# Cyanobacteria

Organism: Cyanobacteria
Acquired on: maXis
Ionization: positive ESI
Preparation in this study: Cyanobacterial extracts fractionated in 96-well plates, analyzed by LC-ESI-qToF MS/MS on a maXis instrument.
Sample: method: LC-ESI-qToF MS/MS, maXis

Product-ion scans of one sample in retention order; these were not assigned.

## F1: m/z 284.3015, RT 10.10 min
140.0023 = 65%
191.0860 = 53%
192.8726 = 100%
196.9771 = 66%
203.0434 = 53%
217.1135 = 56%
224.0616 = 59%
242.9719 = 87%
265.0692 = 66%
266.2919 = 87%

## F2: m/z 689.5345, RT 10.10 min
158.9675 = 82%
214.1622 = 82%
226.9496 = 78%
236.1286 = 76%
244.9456 = 87%
297.1281 = 96%
364.9270 = 80%
413.2786 = 100%
420.9475 = 80%
526.2773 = 82%
638.7663 = 85%
642.8163 = 96%
676.8928 = 78%
686.9635 = 87%

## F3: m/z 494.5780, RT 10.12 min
58.0650 = 22%
226.9515 = 100%
242.2875 = 25%
243.2845 = 22%
270.3131 = 38%
288.7998 = 22%
288.9225 = 35%
413.2554 = 25%
420.7951 = 26%
424.8823 = 22%
427.2820 = 31%
445.9207 = 27%
474.3067 = 23%
490.8519 = 23%

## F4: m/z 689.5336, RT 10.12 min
158.9630 = 100%
168.9361 = 59%
226.9505 = 57%
304.1971 = 61%
318.1530 = 58%
390.1983 = 68%
399.2478 = 63%
416.8774 = 61%
439.1435 = 64%
450.2214 = 61%
472.9123 = 58%
566.8734 = 57%
660.8649 = 75%
686.4312 = 80%

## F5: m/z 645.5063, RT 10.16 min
153.0689 = 80%
226.9513 = 83%
236.1429 = 83%
308.8128 = 83%
363.9264 = 75%
367.2785 = 77%
441.8913 = 77%
442.8680 = 100%
511.5750 = 77%
542.3324 = 78%
587.4189 = 82%
642.8793 = 77%
643.3284 = 77%
643.3839 = 82%

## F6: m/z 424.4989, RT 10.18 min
183.1132 = 63%
216.8811 = 67%
226.9504 = 61%
271.3218 = 74%
288.1169 = 100%
288.9166 = 91%
346.6848 = 63%
357.1501 = 56%
359.1364 = 72%
365.6748 = 72%
378.9789 = 74%
385.2297 = 79%
403.2375 = 68%
422.2281 = 67%

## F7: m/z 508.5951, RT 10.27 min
183.0973 = 43%
226.9539 = 100%
256.3009 = 65%
276.1553 = 50%
288.9285 = 42%
306.8957 = 68%
360.3334 = 43%
370.9761 = 43%
372.1590 = 58%
451.9630 = 42%
499.9629 = 49%
505.3075 = 50%
506.2070 = 43%
506.5661 = 70%

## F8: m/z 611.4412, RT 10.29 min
226.9512 = 100%
277.1743 = 32%
316.7841 = 34%
330.2411 = 33%
336.9276 = 50%
362.9244 = 72%
371.2382 = 37%
460.3518 = 39%
582.4283 = 36%
600.4546 = 34%
608.9346 = 33%
609.4221 = 45%
609.4666 = 56%
609.6714 = 35%

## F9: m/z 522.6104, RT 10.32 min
200.9612 = 25%
242.9216 = 23%
252.8706 = 33%
298.2775 = 27%
320.8678 = 41%
388.8537 = 68%
414.2773 = 23%
427.2778 = 27%
456.8387 = 29%
467.3336 = 25%
471.8139 = 23%
513.3911 = 26%
520.1810 = 23%
520.5764 = 100%

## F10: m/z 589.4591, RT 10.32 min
184.8874 = 62%
199.0925 = 39%
252.8698 = 35%
317.2380 = 34%
337.1626 = 56%
338.1673 = 40%
366.2919 = 41%
452.3732 = 65%
476.4371 = 36%
494.5648 = 44%
504.3147 = 39%
554.8611 = 42%
587.4202 = 91%
587.5692 = 100%

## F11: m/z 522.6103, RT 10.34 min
113.1330 = 34%
184.8884 = 100%
185.8923 = 46%
235.1324 = 37%
252.8772 = 56%
270.2713 = 30%
270.3146 = 81%
320.8627 = 37%
404.8184 = 34%
427.2677 = 31%
455.8468 = 31%
487.8330 = 49%
488.8268 = 33%
520.5828 = 35%

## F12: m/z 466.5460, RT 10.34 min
158.9648 = 60%
186.8948 = 56%
216.9227 = 67%
227.0229 = 62%
232.1304 = 64%
244.8393 = 68%
294.9433 = 58%
331.0017 = 56%
332.8217 = 84%
357.1602 = 56%
385.1760 = 62%
405.3671 = 58%
427.2800 = 100%
463.7964 = 63%

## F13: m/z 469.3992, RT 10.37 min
181.1208 = 8%
214.2518 = 7%
400.8000 = 10%
405.8434 = 11%
427.2809 = 21%
428.2964 = 7%
451.6794 = 7%
462.1772 = 7%
466.3195 = 9%
466.5329 = 100%
466.8242 = 15%
467.3326 = 11%
467.4967 = 8%
467.5387 = 82%

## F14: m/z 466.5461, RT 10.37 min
158.9596 = 73%
191.0387 = 85%
220.1700 = 87%
221.9689 = 75%
243.0953 = 88%
280.1676 = 77%
328.9337 = 87%
332.3022 = 81%
380.6585 = 79%
397.0759 = 79%
423.0842 = 100%
427.2845 = 85%
429.2915 = 75%
464.2672 = 79%

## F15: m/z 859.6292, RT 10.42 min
226.9522 = 13%
419.2905 = 7%
420.2731 = 6%
430.9177 = 11%
441.2963 = 100%
442.3005 = 24%
459.2900 = 5%
522.6122 = 5%
592.8195 = 5%
694.8495 = 5%
721.8855 = 5%
856.4874 = 6%
857.5303 = 8%
859.6165 = 6%

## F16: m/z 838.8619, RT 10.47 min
226.9508 = 100%
228.9642 = 11%
324.8618 = 12%
357.1382 = 13%
421.2219 = 19%
430.9122 = 34%
441.2955 = 15%
494.5666 = 18%
495.5712 = 17%
498.9002 = 14%
566.8908 = 21%
702.8627 = 24%
703.8973 = 14%
770.8624 = 13%

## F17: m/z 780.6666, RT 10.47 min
158.9629 = 10%
168.1461 = 9%
226.9509 = 16%
315.1583 = 12%
316.1643 = 9%
362.9231 = 10%
371.1658 = 9%
430.9072 = 12%
431.9231 = 8%
441.2973 = 100%
442.3051 = 36%
443.3039 = 8%
618.6684 = 8%
778.5785 = 10%

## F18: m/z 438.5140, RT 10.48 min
215.0863 = 82%
315.1644 = 98%
340.3576 = 84%
346.7929 = 98%
363.3473 = 100%
390.8091 = 92%
395.1246 = 92%
399.1974 = 90%
400.1919 = 94%
405.2155 = 96%
416.4603 = 96%
416.9153 = 84%
418.7498 = 80%
435.5161 = 90%

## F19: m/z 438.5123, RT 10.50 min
117.0462 = 100%
149.8322 = 65%
171.0226 = 78%
174.0127 = 82%
199.0819 = 72%
226.9484 = 70%
242.2808 = 85%
306.2389 = 67%
315.1537 = 72%
341.1913 = 77%
371.1663 = 80%
388.0330 = 68%
389.1627 = 67%
417.1349 = 93%

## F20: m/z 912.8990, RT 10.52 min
158.9687 = 6%
226.9491 = 22%
244.9266 = 7%
294.9366 = 8%
362.9260 = 11%
398.2353 = 8%
430.9141 = 7%
440.7972 = 7%
492.3949 = 13%
494.5667 = 100%
495.5680 = 50%
884.2607 = 8%
910.6183 = 7%
910.6655 = 9%

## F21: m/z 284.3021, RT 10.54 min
151.9042 = 100%
188.9046 = 89%
223.1918 = 67%
232.7851 = 81%
244.1665 = 74%
282.1659 = 72%

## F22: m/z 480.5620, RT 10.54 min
242.2755 = 5%
257.2986 = 5%
296.3316 = 4%
301.2193 = 4%
301.7790 = 5%
302.8586 = 4%
327.1600 = 5%
441.1971 = 4%
441.2965 = 100%
442.2964 = 16%
443.3097 = 9%
471.2386 = 5%
477.5099 = 5%
478.2320 = 6%

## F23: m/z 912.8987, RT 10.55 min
158.9680 = 5%
226.9494 = 24%
308.9072 = 5%
416.8932 = 5%
430.9131 = 11%
441.2930 = 10%
492.4006 = 8%
492.5386 = 6%
494.5638 = 100%
495.5717 = 48%
496.5659 = 10%
828.8051 = 5%
868.4648 = 6%
910.6528 = 6%

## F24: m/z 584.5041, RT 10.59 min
149.0920 = 38%
156.0753 = 31%
199.0990 = 32%
226.9519 = 100%
315.1819 = 32%
317.0929 = 30%
362.9302 = 42%
373.1521 = 30%
463.3125 = 58%
537.5771 = 40%
554.3828 = 30%
573.6447 = 30%
582.4022 = 79%
582.9021 = 70%

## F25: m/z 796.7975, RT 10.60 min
137.1091 = 10%
158.9638 = 10%
226.9515 = 21%
227.9498 = 9%
252.8761 = 16%
352.8964 = 11%
441.2981 = 100%
442.2993 = 32%
443.3045 = 10%
524.8272 = 11%
556.7936 = 11%
592.8098 = 26%
593.8090 = 10%
794.5724 = 11%

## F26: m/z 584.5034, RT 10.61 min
121.0604 = 35%
127.0419 = 33%
158.9614 = 61%
171.0587 = 39%
174.9454 = 33%
184.8952 = 45%
226.9501 = 50%
243.9415 = 31%
379.9253 = 37%
445.3165 = 32%
447.9154 = 49%
548.5099 = 31%
582.4107 = 59%
582.9093 = 100%

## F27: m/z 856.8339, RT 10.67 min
226.9527 = 4%
315.1514 = 3%
438.5036 = 15%
439.5064 = 10%
441.2974 = 100%
442.3005 = 28%
443.3057 = 4%
583.8787 = 3%

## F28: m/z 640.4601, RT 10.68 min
185.1441 = 41%
215.1034 = 50%
222.1500 = 46%
226.9492 = 85%
362.9282 = 100%
364.9429 = 56%
407.0474 = 39%
420.8896 = 45%
504.8114 = 42%
507.1321 = 50%
542.6395 = 43%
629.9542 = 52%
637.9641 = 42%
638.4696 = 63%

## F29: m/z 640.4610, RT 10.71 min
149.1284 = 53%
158.9647 = 53%
202.1221 = 58%
220.0960 = 58%
243.1758 = 56%
263.1279 = 58%
354.3482 = 72%
363.9281 = 56%
371.1544 = 55%
484.7601 = 73%
606.3687 = 55%
611.4171 = 53%
637.9675 = 54%
638.6080 = 100%

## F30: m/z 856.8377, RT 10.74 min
158.9636 = 4%
160.9679 = 4%
226.9481 = 7%
315.1565 = 4%
430.9109 = 3%
438.5028 = 25%
439.5016 = 9%
441.2966 = 100%
442.3004 = 18%
443.2979 = 5%
566.8907 = 3%
